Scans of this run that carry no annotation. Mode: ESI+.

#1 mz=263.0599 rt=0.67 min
ProductMz	91.0379	100.9888	116.9627	128.9850	132.1015	143.9955	144.9569	146.9973	155.0269	173.0115	174.9947	185.0417	201.0061	219.0167	223.0098	237.0268	261.1277
RelativeIntensity	6.43	10.05	4.19	42.72	4.52	4.14	12.19	11.38	4.62	50.98	4.76	26.00	7.05	100.00	4.71	7.29	5.38

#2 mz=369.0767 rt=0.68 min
ProductMz	119.0861	135.0020	136.0764	142.1219	179.0302	203.1031	205.0257	207.0235	208.0279	210.0796	248.0250
RelativeIntensity	4.43	100.00	5.54	4.13	4.82	4.74	15.81	71.68	4.71	11.82	6.51

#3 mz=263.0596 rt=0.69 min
ProductMz	86.0932	100.9919	110.0103	128.9847	142.0180	144.9588	146.0268	146.9949	155.0259	173.0115	175.0121	185.0420	191.0239	201.0051	219.0174	237.0253
RelativeIntensity	5.71	9.85	7.17	54.05	4.38	11.31	4.14	5.23	5.29	61.28	5.71	45.90	5.47	8.87	100.00	5.11

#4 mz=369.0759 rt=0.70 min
ProductMz	133.0074	135.0025	179.0313	188.0669	203.1021	205.0278	207.0237	208.0267	210.0782	219.0145	248.0227
RelativeIntensity	6.21	100.00	7.22	4.43	8.72	14.26	75.83	6.21	9.73	5.82	5.51

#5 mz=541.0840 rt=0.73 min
ProductMz	134.9698	185.0892	188.9822	205.9867	207.0242	215.1333	232.9939	234.9889	235.9904	238.0017	248.0331	267.0756	279.0191	298.9888	305.0100	307.0084	319.1980	332.1429	339.2011	379.1260
RelativeIntensity	4.00	8.98	30.54	9.14	5.63	7.35	13.79	100.00	14.12	4.41	6.37	4.41	5.55	4.16	4.00	17.38	10.04	8.25	6.37	4.33

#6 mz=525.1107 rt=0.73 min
ProductMz	115.0911	157.0456	173.0094	189.0814	194.0402	199.9882	207.0208	215.1380	217.0296	219.0183	222.0127	237.0338	263.0349	266.0756	270.0137	273.0232	291.0367	295.1035	300.1221	303.2157	316.1706	360.0436	363.0528	368.9364	415.0150	443.1085	489.2236
RelativeIntensity	8.12	6.72	31.25	6.41	7.97	7.81	32.96	5.78	12.34	100.00	6.87	13.12	12.03	9.22	8.28	9.38	66.41	6.41	6.41	9.53	7.50	6.87	5.94	7.97	6.25	6.25	5.47

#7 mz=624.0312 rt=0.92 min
ProductMz	540.0044	622.0287
RelativeIntensity	10.28	100.00

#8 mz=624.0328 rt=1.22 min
ProductMz	477.9886	540.0066	622.0286
RelativeIntensity	4.00	10.54	100.00

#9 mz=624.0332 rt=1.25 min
ProductMz	477.9878	540.0049	558.0160	622.0285
RelativeIntensity	5.03	13.20	4.47	100.00

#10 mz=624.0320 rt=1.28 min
ProductMz	540.0054	622.0289
RelativeIntensity	12.82	100.00

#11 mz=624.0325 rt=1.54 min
ProductMz	540.0055	622.0293
RelativeIntensity	10.15	100.00

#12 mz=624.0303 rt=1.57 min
ProductMz	477.9862	540.0056	622.0291
RelativeIntensity	4.32	12.85	100.00

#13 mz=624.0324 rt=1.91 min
ProductMz	540.0047	622.0291
RelativeIntensity	10.10	100.00

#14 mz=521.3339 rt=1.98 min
ProductMz	102.0902	128.1071	302.1974	485.3566
RelativeIntensity	24.22	4.44	12.52	100.00

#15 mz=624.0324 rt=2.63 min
ProductMz	540.0052	622.0286
RelativeIntensity	10.66	100.00

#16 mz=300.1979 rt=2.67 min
ProductMz	81.0681	84.0823	102.0908	115.0380	120.0573	121.1017	123.1158	143.0960	145.0492	159.0632	193.1373	202.1073	206.1427	216.1225	217.1221	245.1459	257.2468	284.1853	298.2044	300.2015
RelativeIntensity	6.13	6.87	73.00	4.32	4.41	5.64	76.56	4.71	16.19	23.49	59.47	100.00	5.25	47.12	6.28	6.28	5.30	6.03	5.79	7.01

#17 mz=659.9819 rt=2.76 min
ProductMz	70.0632	86.0968	132.1046	141.1043	151.1191	160.0366	169.0992	212.1078	217.1338	227.1035	245.1120	268.1596	274.1523	387.2332	411.0547	417.1315	476.5596	489.2331	490.2307	524.2294	556.2755	573.2622	595.3196	611.0978	639.3075	654.1942	656.8018	657.3193
RelativeIntensity	7.14	4.23	4.85	4.23	4.23	4.76	4.67	5.73	10.58	5.38	30.42	5.47	9.17	11.38	4.41	4.85	5.03	8.82	7.50	4.59	25.49	4.76	14.64	4.41	7.59	4.32	4.32	100.00

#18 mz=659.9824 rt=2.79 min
ProductMz	120.0770	135.0045	171.1132	217.1240	227.1010	229.9543	244.1300	245.1127	268.1702	316.1688	319.1982	326.1679	336.1532	353.2244	380.9706	392.1837	405.1615	423.2232	440.2078	460.2179	489.2297	547.6539	556.2703	573.2655	595.3232	602.0197	657.3176	658.3230
RelativeIntensity	4.80	5.23	5.12	10.36	4.91	5.34	11.34	81.59	5.23	7.64	8.18	4.80	6.00	5.23	5.89	8.40	5.56	5.45	4.80	5.12	7.85	5.23	18.21	5.02	13.95	6.22	100.00	35.77

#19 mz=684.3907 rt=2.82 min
ProductMz	70.0646	102.0885	133.0589	147.0723	159.0742	185.1645	213.1628	215.1398	230.1137	243.1325	264.0662	280.1331	328.2230	356.2175	394.0475	408.1581	427.2984	453.2638	455.2831	482.2298	514.1362	524.0169	552.2736	569.6761	623.0259	643.2603	652.2872	684.3822
RelativeIntensity	6.06	4.89	9.35	8.93	5.21	12.12	11.27	15.09	100.00	77.15	6.38	5.42	7.54	33.37	5.10	5.10	6.59	7.97	17.00	5.10	5.84	6.06	5.21	5.21	7.12	5.95	5.31	12.01

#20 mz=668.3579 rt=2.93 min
ProductMz	70.0640	167.0802	184.1088	201.1218	212.1024	217.1338	226.1205	229.1545	239.1392	245.1276	264.1360	309.1591	326.1897	343.1978	356.2118	377.2191	423.2272	424.2079	430.2265	440.2473	442.2504	453.6956	470.2243	509.1842	539.2219
RelativeIntensity	12.03	13.65	15.92	5.87	61.62	7.85	6.90	100.00	6.09	15.55	5.50	5.58	5.43	10.57	4.99	4.70	8.95	5.06	8.36	34.91	7.56	4.11	7.19	6.75	4.70

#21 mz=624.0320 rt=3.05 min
ProductMz	477.9897	540.0043	622.0285
RelativeIntensity	4.19	10.99	100.00

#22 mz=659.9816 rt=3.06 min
ProductMz	70.0623	120.0788	141.1027	158.0455	169.0952	191.0806	199.1071	217.1308	227.1014	228.1075	244.1288	247.1250	298.1212	316.1640	326.1688	344.1805	370.0867	388.0486	406.2015	413.2153	433.1255	471.2197	491.2466	532.2504	542.2617	554.2200	588.3013	658.3293
RelativeIntensity	7.81	8.63	31.88	4.44	32.79	5.01	17.58	7.07	44.63	14.71	6.24	10.52	4.77	12.49	6.82	100.00	4.60	6.74	4.52	11.09	4.52	7.89	17.00	4.93	11.67	6.49	5.83	9.94

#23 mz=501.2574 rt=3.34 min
ProductMz	70.0637	213.0877	230.1133	231.1159	337.2223	365.2180
RelativeIntensity	7.79	11.00	100.00	9.61	10.60	10.36

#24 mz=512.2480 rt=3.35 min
ProductMz	70.0659	127.0567	136.0734	190.1239	217.1297	222.1791	230.1123	233.1297	243.1405	245.1269	253.1690	261.1204	325.1230	330.0804	337.1187	357.1400	367.2299	379.1265	382.1925	409.6508	418.7078	425.2107	430.7184	440.6632	477.7044	488.7363	504.2440	512.2469
RelativeIntensity	11.11	6.64	39.97	7.45	22.36	6.37	35.23	21.95	7.32	9.22	6.23	13.01	6.23	6.91	7.04	6.91	6.23	7.04	11.38	6.77	6.37	6.51	25.46	6.64	7.18	7.04	14.77	100.00

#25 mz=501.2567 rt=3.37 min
ProductMz	70.0646	155.0809	183.1488	213.0861	230.1129	231.1145	233.1252	321.2037	337.2221	365.2162
RelativeIntensity	9.56	6.60	6.01	12.96	100.00	13.46	4.70	4.35	11.21	8.20

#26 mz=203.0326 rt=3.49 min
ProductMz	75.0244	84.9594	95.0840	97.9892	113.9659	115.9777	123.0677	136.0929	143.9956	147.9906	153.0137	159.1323	159.9691	163.1103	189.0802	200.2006
RelativeIntensity	7.79	14.97	4.20	9.71	7.43	13.39	4.03	4.72	19.69	6.56	4.81	100.00	5.34	9.80	5.69	4.29

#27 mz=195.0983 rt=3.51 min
ProductMz	84.0814	90.9019	101.9819	116.9740	135.0425	140.0735	142.9623	147.0768	149.0238	154.0611	163.0476	169.0753	179.0586
RelativeIntensity	22.22	14.82	15.43	43.53	100.00	15.43	16.66	18.82	33.64	13.89	16.66	59.28	20.68

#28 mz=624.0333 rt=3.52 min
ProductMz	477.9872	540.0046	622.0288
RelativeIntensity	4.19	11.26	100.00

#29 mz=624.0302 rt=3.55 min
ProductMz	477.9875	540.0046	622.0289
RelativeIntensity	4.08	10.46	100.00

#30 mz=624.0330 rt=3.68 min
ProductMz	477.9883	540.0051	622.0295
RelativeIntensity	5.42	11.37	100.00

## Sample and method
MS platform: impact
Time: 72 h
Medium: SCFM1
Run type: medium control
Study: Porcine Gastric Mucin Impacts Pseudomonas aeruginosa Chemotype
Accession: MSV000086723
